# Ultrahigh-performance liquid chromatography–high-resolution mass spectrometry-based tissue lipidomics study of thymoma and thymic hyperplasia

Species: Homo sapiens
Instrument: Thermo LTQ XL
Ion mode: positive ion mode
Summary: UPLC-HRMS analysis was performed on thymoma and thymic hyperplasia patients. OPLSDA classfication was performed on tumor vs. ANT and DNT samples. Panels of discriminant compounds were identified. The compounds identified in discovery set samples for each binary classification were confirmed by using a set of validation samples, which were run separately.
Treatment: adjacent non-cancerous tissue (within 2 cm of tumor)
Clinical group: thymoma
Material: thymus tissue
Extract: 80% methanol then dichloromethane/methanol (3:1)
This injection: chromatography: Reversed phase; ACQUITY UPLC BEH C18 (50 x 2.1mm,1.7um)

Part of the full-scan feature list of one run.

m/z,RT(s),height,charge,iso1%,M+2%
722.522,508,8.3e3,1,59,-
198.718,508,6.7e3,-,-,-
680.397,508,6.5e3,-,-,-
663.431,508,4.3e3,-,-,-
708.535,509,3.2e4,1,30,13
708.481,509,2.0e4,-,-,-
709.540,509,1.5e4,1,24,-
681.503,509,1.4e4,1,20,-
708.555,509,1.1e4,-,-,-
721.504,509,9.5e3,-,-,-
708.447,509,9.1e3,1,48,-
708.578,509,7.7e3,-,-,-
750.555,509,7.7e3,1,47,-
766.567,509,7.3e3,-,-,-
681.522,509,5.3e3,-,-,-
708.435,509,5.2e3,-,-,-
777.567,509,5.0e3,-,-,-
768.551,509,5.0e3,-,-,-
708.629,509,4.7e3,-,-,-
607.373,510,1.7e4,-,-,-
152.554,510,1.4e4,-,-,-
701.407,510,1.2e4,1,55,-
495.236,510,7.8e3,1,50,-
754.534,510,6.4e3,-,-,-
694.494,510,6.0e3,-,-,-
149.216,510,5.7e3,-,-,-
765.559,510,5.1e3,-,-,-
722.496,510,5.1e3,1,61,-
149.327,510,4.3e3,-,-,-
608.365,510,3.6e3,-,-,-
152.331,511,5.8e4,-,-,-
152.443,511,5.5e4,-,-,-
731.488,511,3.4e4,1,42,9
551.300,511,1.7e4,1,47,-
724.503,511,6.2e3,-,-,-
750.519,511,5.8e3,1,52,-
170.122,511,5.7e3,-,-,-
685.433,512,5.3e4,1,37,8
732.551,512,4.6e4,1,40,-
551.292,512,1.3e4,-,-,-
495.228,512,1.2e4,-,-,-
551.306,512,9.4e3,-,-,-
478.290,512,9.3e3,1,29,-
198.717,512,9.1e3,-,-,-
273.493,512,9.1e3,-,-,-
680.528,512,8.8e3,1,32,-
780.585,512,5.5e3,-,-,-
709.556,512,5.2e3,-,-,-
792.600,512,4.8e3,-,-,-
495.246,512,4.8e3,-,-,-
778.571,512,3.7e3,-,-,-
837.615,512,3.7e3,-,-,-
680.454,513,2.6e4,1,45,-
665.459,513,2.5e4,1,19,-
734.524,513,1.6e4,-,-,-
196.825,513,1.4e4,-,-,-
607.378,513,1.1e4,1,51,-
177.130,513,6.6e3,-,-,-
794.861,513,6.4e3,-,-,-
680.580,513,4.3e3,-,-,-
158.081,513,3.8e3,-,-,-
184.985,513,3.7e3,-,-,-
174.112,513,3.3e3,-,-,-
764.571,514,4.6e4,1,44,-
582.507,514,2.4e4,1,34,-
708.542,514,2.3e4,-,-,-
495.217,514,6.3e3,-,-,-
708.639,514,3.8e3,-,-,-
658.539,515,2.2e4,1,48,-
747.596,515,4.8e3,-,-,-
496.224,515,4.7e3,-,-,-
198.713,515,4.7e3,-,-,-
695.497,515,4.5e3,-,-,-
748.538,515,3.4e3,-,-,-
708.568,516,7.7e3,1,48,-
708.410,516,4.8e3,-,-,-
146.081,516,3.8e3,-,-,-
182.985,516,3.7e3,-,-,-
196.827,517,1.0e4,-,-,-
198.720,517,7.1e3,-,-,-
794.879,517,4.5e3,-,-,-
684.553,518,1.1e4,1,36,-
610.538,518,8.4e3,1,35,-
218.138,518,4.9e3,-,-,-
719.602,518,4.2e3,1,64,-
773.609,518,4.0e3,-,-,-
171.185,518,3.9e3,-,-,-
102.128,518,3.8e3,-,-,-
686.570,519,8.5e3,1,37,-
122.125,519,5.6e3,-,-,-
123.055,520,6.2e4,1,5,-
607.364,520,7.7e3,-,-,-
139.122,520,7.3e3,-,-,-
144.065,520,6.8e3,-,-,-
708.544,521,8.4e3,-,-,-
712.584,521,6.5e3,1,66,-
727.544,521,4.7e3,-,-,-
150.112,522,6.4e3,-,-,-
608.523,524,4.0e4,1,31,-
324.216,524,1.8e4,1,15,-
726.541,524,1.2e4,-,-,-
143.154,524,6.4e3,-,-,-
636.554,525,2.8e4,1,38,11
460.267,525,6.2e3,-,-,-
560.502,526,3.9e3,-,-,-
700.525,527,1.0e4,-,-,-
520.506,527,8.4e3,-,-,-
196.830,527,8.0e3,-,-,-
752.555,528,7.7e3,1,60,-
583.575,529,6.0e4,1,30,-
735.538,530,1.3e4,1,44,-
735.607,530,1.1e4,-,-,-
701.529,530,5.7e3,-,-,-
734.637,531,1.1e4,1,36,-
734.673,531,4.8e3,-,-,-
851.538,531,4.3e3,-,-,-
734.443,531,3.8e3,3,116,-
560.498,531,3.7e3,-,-,-
521.508,531,3.4e3,-,-,-
756.548,532,3.0e4,1,46,-
890.527,532,5.0e3,-,-,-
610.529,532,3.6e3,-,-,-
196.822,533,8.6e3,-,-,-
183.644,533,8.1e3,-,-,-
801.567,533,4.7e3,-,-,-
772.521,533,3.6e3,-,-,-
798.596,534,8.5e3,1,35,-
640.621,534,8.2e3,1,60,-
198.720,534,6.6e3,-,-,-
918.521,534,3.5e3,-,-,-
734.601,535,3.6e4,1,51,13
734.525,535,1.5e4,1,38,-
793.553,535,1.4e4,1,17,-
814.555,535,1.2e4,1,43,-
734.647,535,8.0e3,-,-,-
753.584,535,7.7e3,1,45,-
734.680,535,6.7e3,-,-,-
850.534,535,6.1e3,-,-,-
734.543,536,3.8e4,1,45,-
734.535,536,2.9e4,1,60,-
760.525,536,1.1e4,-,-,-
731.628,536,1.1e4,-,-,-
731.638,536,1.0e4,-,-,-
731.577,536,7.7e3,-,-,-
198.714,536,6.9e3,-,-,-
734.666,536,6.4e3,-,-,-
760.613,537,4.5e4,1,50,-
196.824,537,1.2e4,-,-,-
618.221,537,3.6e3,-,-,-
792.550,538,3.2e4,-,-,-
761.546,538,1.5e4,-,-,-
768.549,538,1.5e4,1,51,15
283.741,538,1.2e4,-,-,-
198.715,538,7.2e3,-,-,-
794.862,538,5.7e3,-,-,-
760.448,538,5.6e3,-,-,-
429.321,538,4.9e3,-,-,-
759.067,538,4.0e3,-,-,-
760.531,539,2.1e4,1,48,-
761.636,539,9.7e3,-,-,-
761.516,539,7.1e3,-,-,-
760.438,539,5.6e3,3,105,-
761.481,539,5.6e3,-,-,-
734.653,539,5.1e3,-,-,-
784.568,539,4.5e3,-,-,-
916.542,539,4.5e3,-,-,-
730.537,539,3.9e3,-,-,-
760.679,540,1.1e4,1,51,-
876.549,540,7.9e3,1,52,-
763.608,540,7.2e3,-,-,-
810.537,540,4.8e3,-,-,-
760.552,541,4.6e4,1,47,12
760.669,541,1.2e4,1,47,-
760.696,541,1.0e4,1,42,-
760.883,541,3.4e3,2,95,-
760.284,541,3.3e3,-,-,-
782.564,542,4.8e4,1,40,-
190.148,542,1.1e4,-,-,-
810.642,542,9.6e3,-,-,-
944.537,542,6.2e3,-,-,-
810.662,542,4.6e3,-,-,-
190.399,542,4.6e3,-,-,-
761.425,542,4.5e3,-,-,-
196.827,543,1.3e4,-,-,-
564.532,543,1.2e4,1,44,-
838.619,543,7.7e3,-,-,-
198.718,543,6.8e3,-,-,-
798.537,543,6.8e3,1,41,-
609.590,543,5.5e3,-,-,-
796.581,543,4.0e3,-,-,-
795.570,543,3.8e3,-,-,-
760.891,543,3.7e3,-,-,-
760.904,543,3.7e3,-,-,-
196.829,544,1.3e4,-,-,-
794.850,544,5.2e3,-,-,-
760.790,544,5.0e3,-,-,-
848.555,544,4.3e3,-,-,-
794.566,544,4.2e3,-,-,-
772.075,544,4.0e3,-,-,-
760.333,544,3.8e3,2,102,-
734.627,544,3.8e3,-,-,-
760.516,545,1.8e4,1,49,16
760.648,545,1.8e4,1,55,-
832.579,545,1.0e4,1,40,-
759.625,545,8.9e3,-,-,-
682.360,545,3.7e3,-,-,-
131.117,545,3.4e3,-,-,-
760.735,546,5.0e3,-,-,-
760.414,546,4.8e3,-,-,-
760.492,547,1.2e4,-,-,-
810.525,547,6.4e3,-,-,-
810.668,547,5.8e3,-,-,-
760.430,547,5.3e3,-,-,-
810.499,547,4.9e3,-,-,-
761.688,547,4.1e3,-,-,-
202.652,547,3.9e3,-,-,-
836.613,548,6.0e4,1,46,-
761.557,548,1.8e4,-,-,-
760.531,548,1.5e4,-,-,-
810.540,548,6.2e3,-,-,-
811.567,548,5.6e3,-,-,-
665.579,548,5.3e3,-,-,-
811.646,548,4.7e3,-,-,-
771.571,548,4.7e3,-,-,-
198.706,548,4.0e3,-,-,-
760.633,549,1.6e4,-,-,-
810.570,549,1.5e4,1,45,-
810.629,549,1.5e4,1,52,-
783.633,549,1.2e4,-,-,-
810.652,549,6.0e3,1,57,-
656.470,549,5.3e3,-,-,-
706.572,549,5.1e3,1,51,-
635.558,549,4.0e3,-,-,-
620.595,550,4.8e3,-,-,-
761.523,550,4.0e3,-,-,-
965.930,550,3.5e3,-,-,-
702.540,550,3.4e3,-,-,-
639.493,551,2.6e4,1,37,-
787.579,551,4.8e3,-,-,-
429.304,551,4.3e3,-,-,-
198.710,551,4.2e3,-,-,-
655.467,552,1.1e4,-,-,-
550.553,552,9.2e3,-,-,-
784.637,552,6.6e3,-,-,-
796.617,553,1.0e4,1,45,-
198.720,553,5.7e3,-,-,-
786.623,555,9.5e3,-,-,-
196.831,555,6.8e3,-,-,-
551.556,555,4.1e3,-,-,-
582.579,557,1.6e4,-,-,-
550.626,558,6.7e3,1,46,-
809.649,559,2.0e4,1,41,-
566.548,559,1.7e4,1,30,-
636.555,559,9.3e3,1,48,-
600.516,562,4.0e3,1,44,-
196.832,565,7.3e3,-,-,-
786.564,570,3.0e4,1,44,-
196.829,570,8.8e3,-,-,-
786.490,570,6.5e3,-,-,-
198.717,570,5.6e3,-,-,-
946.593,570,3.5e3,-,-,-
812.613,571,7.0e4,1,39,11
787.562,571,1.7e4,1,26,-
582.591,571,1.4e4,-,-,-
786.668,571,1.3e4,1,60,-
692.520,571,6.1e3,1,51,-
786.641,572,2.4e4,1,34,24
902.565,572,8.1e3,1,61,-
786.480,572,6.8e3,-,-,-
786.464,572,6.0e3,1,37,-
970.552,572,4.5e3,1,53,-
841.573,572,3.4e3,-,-,-
786.277,572,3.4e3,2,133,-
787.578,573,2.4e4,-,-,-
592.564,573,1.1e4,1,35,-
537.533,573,9.0e3,1,43,-
196.652,573,8.9e3,2,31,-
787.690,573,4.7e3,-,-,-
824.552,573,4.2e3,-,-,-
942.558,573,3.9e3,-,-,-
198.724,573,3.7e3,-,-,-
797.587,573,3.5e3,2,143,-
787.724,573,3.4e3,-,-,-
808.579,574,3.5e4,1,46,5
787.536,574,7.3e3,1,30,22
786.386,574,4.7e3,3,102,-
583.594,574,4.6e3,-,-,-
196.903,574,4.5e3,-,-,-
787.713,574,4.0e3,-,-,-
786.917,574,3.8e3,-,-,-
787.498,575,3.8e3,-,-,-
786.371,575,3.7e3,3,220,-
787.635,576,2.2e4,-,-,-
786.689,576,8.5e3,1,53,-
788.582,576,6.2e3,-,-,-
840.571,576,5.8e3,-,-,-
198.720,576,4.4e3,-,-,-
786.422,576,3.5e3,3,123,-
786.529,577,1.2e4,-,-,-
786.406,577,4.6e3,3,112,-
786.710,578,8.7e3,-,-,-
786.448,578,4.6e3,-,-,-
786.806,578,3.8e3,-,-,-
790.608,579,9.5e3,-,-,-
196.825,579,8.8e3,-,-,-
338.340,579,4.4e3,-,-,-
429.284,579,3.8e3,-,-,-
787.480,579,3.4e3,-,-,-
745.619,581,4.3e3,-,-,-
740.517,581,4.3e3,1,36,-
787.547,582,6.1e3,-,-,-
748.583,583,4.6e4,1,39,-
658.537,583,9.9e3,1,56,-
689.588,583,6.5e3,-,-,-
540.532,583,6.0e3,1,40,-
768.531,583,5.6e3,-,-,-
794.565,584,1.7e4,1,54,14
790.530,584,8.7e3,-,-,-
198.714,584,5.6e3,-,-,-
907.256,584,3.4e3,-,-,-
660.553,585,1.6e4,1,34,-
688.584,586,1.5e4,-,-,-
686.569,586,1.2e4,1,46,-
728.600,586,3.6e3,-,-,-
750.598,587,1.2e4,1,42,-
196.831,587,7.5e3,-,-,-
644.594,587,4.4e3,-,-,-
791.534,587,4.3e3,1,33,-
758.603,588,6.4e3,1,48,-
684.553,589,7.8e3,1,50,-
820.617,590,4.4e3,1,53,-
712.584,591,7.6e3,1,51,-
488.392,591,4.9e3,-,-,-
784.581,592,3.9e3,-,-,-
796.617,593,8.2e3,1,62,20
196.834,595,6.9e3,-,-,-
822.633,595,5.3e3,-,-,-
786.624,595,4.3e3,-,-,-
776.613,597,1.4e4,1,56,17
180.101,597,5.4e3,-,-,-
733.620,598,4.8e4,1,31,9
146.117,601,6.2e3,-,-,-
522.595,603,1.4e4,1,41,-
718.571,605,1.1e4,1,39,-
836.613,608,1.1e4,-,-,-
744.585,611,6.1e3,-,-,-
837.617,611,5.6e3,-,-,-
685.174,611,5.2e3,1,68,-
284.294,611,3.4e3,-,-,-
196.832,612,7.4e3,-,-,-
684.235,612,7.4e3,-,-,-
770.566,612,5.8e3,-,-,-
684.146,612,4.4e3,1,45,-
102.130,612,3.8e3,-,-,-
205.074,612,3.6e3,-,-,-
748.582,613,3.9e4,1,39,8
198.713,613,4.4e3,-,-,-
712.232,614,5.7e4,1,51,28
766.533,614,1.1e4,1,40,-
628.549,614,3.5e3,-,-,-
196.831,615,7.4e3,-,-,-
603.509,615,4.3e3,-,-,-
791.560,616,4.1e4,-,-,-
745.618,616,2.6e4,1,44,-
198.715,616,6.0e3,-,-,-
684.157,616,3.8e3,1,67,45
684.243,616,3.8e3,-,-,-
603.496,616,3.7e3,-,-,-
685.231,618,6.1e3,1,38,41
120.044,618,3.5e3,-,-,-
792.562,619,8.3e3,-,-,-
666.637,619,5.4e3,1,42,-
794.859,619,4.0e3,-,-,-
686.227,620,4.5e3,-,-,-
800.613,622,3.9e3,-,-,-
816.571,623,3.4e3,1,40,-
774.599,624,6.5e4,1,35,7
797.648,624,4.6e3,1,50,-
356.351,626,3.7e3,-,-,-
824.613,629,3.8e3,-,-,-
802.629,630,8.4e3,1,45,22
196.154,630,5.7e3,-,-,-
198.718,630,3.5e3,-,-,-
771.634,631,5.2e3,-,-,-
769.576,631,4.6e3,-,-,-
796.603,632,8.9e3,1,70,-
550.626,632,7.1e3,1,50,-
240.180,633,6.2e3,-,-,-
768.573,634,8.8e3,-,-,-
196.834,634,6.9e3,-,-,-
822.633,636,5.1e3,-,-,-
662.569,637,1.3e4,1,33,-
196.833,637,7.6e3,-,-,-
596.623,639,1.0e4,-,-,-
797.622,641,2.5e4,1,23,-
596.616,641,1.4e4,-,-,-
634.538,641,1.3e4,1,45,-
596.558,641,5.9e3,-,-,-
596.638,641,5.8e3,-,-,-
734.566,642,8.0e3,-,-,-
